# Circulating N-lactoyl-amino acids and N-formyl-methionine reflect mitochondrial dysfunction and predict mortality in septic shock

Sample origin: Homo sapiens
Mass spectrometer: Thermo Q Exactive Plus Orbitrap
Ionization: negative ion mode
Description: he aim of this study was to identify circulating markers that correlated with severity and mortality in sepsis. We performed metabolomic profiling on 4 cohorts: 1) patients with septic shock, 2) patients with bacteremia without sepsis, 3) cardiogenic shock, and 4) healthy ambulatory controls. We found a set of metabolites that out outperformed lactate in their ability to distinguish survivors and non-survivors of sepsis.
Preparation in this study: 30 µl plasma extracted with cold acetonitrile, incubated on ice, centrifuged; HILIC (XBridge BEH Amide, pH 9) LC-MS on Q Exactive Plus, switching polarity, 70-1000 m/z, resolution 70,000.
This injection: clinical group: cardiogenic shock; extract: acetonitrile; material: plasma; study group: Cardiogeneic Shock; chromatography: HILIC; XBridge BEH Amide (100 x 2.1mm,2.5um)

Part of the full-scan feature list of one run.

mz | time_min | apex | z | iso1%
76.959 | 4.61 | 2.4e4 | - | -
350.039 | 4.63 | 5.5e5 | 1 | 16
454.050 | 4.63 | 4.3e5 | 1 | 19
416.011 | 4.63 | 4.1e5 | 1 | 16
239.024 | 4.63 | 3.5e5 | - | -
892.926 | 4.63 | 3.2e5 | 1 | 27
434.021 | 4.63 | 2.1e5 | 1 | 16
157.025 | 4.63 | 2.1e5 | - | -
412.039 | 4.63 | 1.9e5 | - | -
74.025 | 4.63 | 1.8e5 | - | -
539.139 | 4.63 | 1.4e5 | - | -
113.036 | 4.63 | 1.3e5 | - | -
156.053 | 4.63 | 1.0e5 | - | -
339.110 | 4.63 | 8.9e4 | - | -
498.014 | 4.63 | 7.7e4 | - | -
430.005 | 4.63 | 6.5e4 | - | -
365.136 | 4.63 | 6.0e4 | - | -
437.034 | 4.63 | 5.5e4 | - | -
368.049 | 4.63 | 5.3e4 | - | -
282.083 | 4.63 | 4.9e4 | - | -
451.987 | 4.63 | 4.6e4 | - | -
196.994 | 4.63 | 4.2e4 | - | -
215.104 | 4.63 | 4.2e4 | - | -
431.984 | 4.63 | 4.1e4 | - | -
76.970 | 4.63 | 3.9e4 | - | -
497.129 | 4.63 | 3.4e4 | - | -
140.035 | 4.63 | 3.3e4 | - | -
301.060 | 4.63 | 3.3e4 | - | -
437.993 | 4.63 | 2.8e4 | - | -
483.151 | 4.65 | 3.6e5 | 1 | 24
130.974 | 4.65 | 3.6e5 | - | -
283.030 | 4.65 | 3.4e5 | - | -
326.125 | 4.65 | 3.1e5 | 1 | 23
94.981 | 4.65 | 3.1e5 | - | -
234.976 | 4.65 | 1.8e5 | - | -
331.071 | 4.65 | 1.8e5 | - | -
102.056 | 4.65 | 1.7e5 | - | -
172.958 | 4.65 | 1.4e5 | - | -
187.109 | 4.65 | 1.2e5 | - | -
173.057 | 4.65 | 1.2e5 | - | -
178.072 | 4.65 | 1.1e5 | - | -
199.058 | 4.65 | 1.0e5 | - | -
296.099 | 4.65 | 9.6e4 | - | -
334.127 | 4.65 | 9.4e4 | - | -
282.034 | 4.65 | 8.9e4 | - | -
145.062 | 4.65 | 8.4e4 | - | -
269.088 | 4.65 | 8.2e4 | - | -
180.060 | 4.65 | 7.7e4 | - | -
511.108 | 4.65 | 7.0e4 | - | -
344.135 | 4.65 | 6.8e4 | - | -
332.145 | 4.65 | 6.7e4 | - | -
152.048 | 4.65 | 5.8e4 | - | -
142.996 | 4.65 | 5.4e4 | - | -
325.077 | 4.65 | 5.3e4 | - | -
132.030 | 4.65 | 4.3e4 | - | -
160.007 | 4.65 | 3.9e4 | - | -
144.975 | 4.65 | 3.9e4 | - | -
173.082 | 4.65 | 3.5e4 | - | -
127.051 | 4.65 | 3.3e4 | - | -
180.952 | 4.65 | 2.9e4 | - | -
132.970 | 4.65 | 2.9e4 | - | -
154.947 | 4.65 | 2.9e4 | - | -
159.066 | 4.65 | 2.3e4 | - | -
114.980 | 4.65 | 2.2e4 | - | -
150.002 | 4.65 | 2.0e4 | - | -
99.007 | 4.67 | 5.0e5 | - | -
113.024 | 4.67 | 5.0e5 | - | -
543.281 | 4.67 | 2.0e5 | 1 | 31
246.981 | 4.67 | 1.8e5 | - | -
100.986 | 4.67 | 1.5e5 | - | -
217.119 | 4.67 | 1.5e5 | - | -
198.114 | 4.67 | 1.3e5 | - | -
154.062 | 4.67 | 1.3e5 | - | -
398.070 | 4.67 | 1.2e5 | - | -
164.978 | 4.67 | 8.2e4 | - | -
291.109 | 4.67 | 8.2e4 | - | -
236.971 | 4.67 | 7.1e4 | - | -
182.989 | 4.67 | 6.8e4 | - | -
340.071 | 4.67 | 6.1e4 | - | -
172.062 | 4.67 | 6.1e4 | - | -
505.133 | 4.67 | 4.0e4 | - | -
253.057 | 4.67 | 3.9e4 | - | -
192.088 | 4.67 | 3.7e4 | - | -
186.077 | 4.67 | 3.4e4 | - | -
155.046 | 4.67 | 3.3e4 | - | -
227.087 | 4.67 | 2.7e4 | - | -
148.991 | 4.67 | 2.2e4 | - | -
129.031 | 4.67 | 2.1e4 | - | -
489.178 | 4.69 | 4.8e4 | - | -
399.129 | 4.69 | 3.6e4 | - | -
266.014 | 4.71 | 1.4e5 | - | -
368.020 | 4.71 | 8.6e4 | - | -
225.996 | 4.71 | 5.4e4 | - | -
207.103 | 4.71 | 3.6e4 | - | -
204.014 | 4.73 | 6.1e5 | - | -
116.929 | 4.73 | 4.2e5 | - | -
142.087 | 4.73 | 2.0e5 | - | -
283.078 | 4.73 | 1.2e5 | - | -
244.006 | 4.73 | 1.1e5 | - | -
226.058 | 4.73 | 5.4e4 | - | -
173.093 | 4.73 | 4.3e4 | - | -
261.972 | 4.73 | 4.2e4 | - | -
577.067 | 4.73 | 4.1e4 | - | -
198.001 | 4.73 | 3.8e4 | - | -
189.077 | 4.73 | 2.4e4 | - | -
146.046 | 4.75 | 8.1e5 | - | -
214.102 | 4.75 | 3.1e5 | - | -
311.666 | 4.75 | 2.4e5 | 2 | 42
403.122 | 4.75 | 1.4e5 | - | -
267.010 | 4.75 | 1.1e5 | - | -
238.025 | 4.75 | 1.1e5 | - | -
312.823 | 4.75 | 9.1e4 | - | -
504.132 | 4.75 | 8.4e4 | - | -
106.044 | 4.75 | 7.3e4 | - | -
284.052 | 4.75 | 6.9e4 | - | -
297.146 | 4.75 | 4.8e4 | - | -
171.139 | 4.75 | 4.6e4 | - | -
211.025 | 4.75 | 3.6e4 | - | -
199.072 | 4.75 | 3.6e4 | - | -
108.020 | 4.75 | 3.0e4 | - | -
468.171 | 4.77 | 8.4e5 | 1 | 15
385.088 | 4.77 | 7.6e5 | 1 | 13
958.886 | 4.77 | 3.0e5 | 1 | 23
673.192 | 4.77 | 2.3e5 | - | -
383.123 | 4.77 | 1.6e5 | - | -
466.205 | 4.77 | 1.4e5 | - | -
171.041 | 4.77 | 1.3e5 | - | -
163.040 | 4.77 | 1.2e5 | - | -
202.049 | 4.77 | 1.2e5 | - | -
322.065 | 4.77 | 9.7e4 | - | -
401.062 | 4.77 | 7.6e4 | - | -
181.064 | 4.77 | 7.5e4 | - | -
588.144 | 4.77 | 7.1e4 | - | -
208.061 | 4.77 | 6.8e4 | - | -
125.900 | 4.77 | 6.6e4 | - | -
361.007 | 4.77 | 5.5e4 | - | -
278.044 | 4.77 | 5.5e4 | - | -
443.046 | 4.77 | 5.2e4 | - | -
138.020 | 4.77 | 5.1e4 | - | -
405.105 | 4.77 | 4.6e4 | - | -
671.227 | 4.77 | 4.4e4 | - | -
107.050 | 4.77 | 4.2e4 | - | -
227.202 | 4.77 | 4.0e4 | - | -
213.096 | 4.77 | 3.7e4 | - | -
233.155 | 4.77 | 3.3e4 | - | -
199.088 | 4.77 | 2.4e4 | - | -
360.130 | 4.79 | 8.5e5 | 1 | 17
262.070 | 4.79 | 5.6e5 | 1 | 11
365.071 | 4.79 | 4.1e5 | 1 | 13
111.031 | 4.79 | 3.2e5 | - | -
112.015 | 4.79 | 3.0e5 | - | -
403.027 | 4.79 | 2.7e5 | - | -
590.109 | 4.79 | 2.2e5 | - | -
797.096 | 4.79 | 1.8e5 | 1 | 30
608.049 | 4.79 | 1.8e5 | - | -
122.000 | 4.79 | 1.7e5 | - | -
140.023 | 4.79 | 1.6e5 | - | -
277.074 | 4.79 | 1.4e5 | - | -
343.187 | 4.79 | 1.4e5 | - | -
339.056 | 4.79 | 1.2e5 | - | -
467.091 | 4.79 | 1.2e5 | - | -
166.003 | 4.79 | 1.2e5 | - | -
410.148 | 4.79 | 7.3e4 | - | -
407.070 | 4.79 | 6.1e4 | - | -
281.957 | 4.79 | 5.9e4 | - | -
795.130 | 4.79 | 5.5e4 | - | -
332.080 | 4.79 | 4.8e4 | - | -
205.052 | 4.79 | 4.2e4 | - | -
343.995 | 4.79 | 3.9e4 | - | -
280.084 | 4.79 | 3.8e4 | - | -
215.994 | 4.79 | 3.4e4 | - | -
144.038 | 4.79 | 3.3e4 | - | -
324.073 | 4.79 | 2.9e4 | - | -
264.035 | 4.81 | 7.9e5 | 1 | 8
217.083 | 4.81 | 3.1e5 | - | -
191.020 | 4.81 | 3.0e5 | - | -
541.265 | 4.81 | 2.0e5 | - | -
445.012 | 4.81 | 1.7e5 | - | -
344.073 | 4.81 | 1.1e5 | - | -
488.160 | 4.81 | 8.2e4 | - | -
122.025 | 4.81 | 7.5e4 | - | -
299.968 | 4.81 | 6.9e4 | - | -
123.056 | 4.81 | 3.9e4 | - | -
247.019 | 4.81 | 3.6e4 | - | -
94.972 | 4.81 | 3.2e4 | - | -
813.069 | 4.81 | 3.2e4 | - | -
366.055 | 4.81 | 3.0e4 | - | -
88.988 | 4.81 | 2.9e4 | - | -
187.061 | 4.81 | 2.6e4 | - | -
239.991 | 4.83 | 4.6e5 | - | -
182.113 | 4.83 | 2.3e5 | - | -
181.949 | 4.83 | 1.8e5 | - | -
469.056 | 4.83 | 1.8e5 | - | -
286.017 | 4.83 | 1.6e5 | - | -
346.038 | 4.83 | 1.6e5 | - | -
409.035 | 4.83 | 1.5e5 | - | -
241.988 | 4.83 | 1.4e5 | - | -
215.022 | 4.83 | 8.4e4 | - | -
200.986 | 4.83 | 8.0e4 | - | -
215.043 | 4.83 | 7.4e4 | - | -
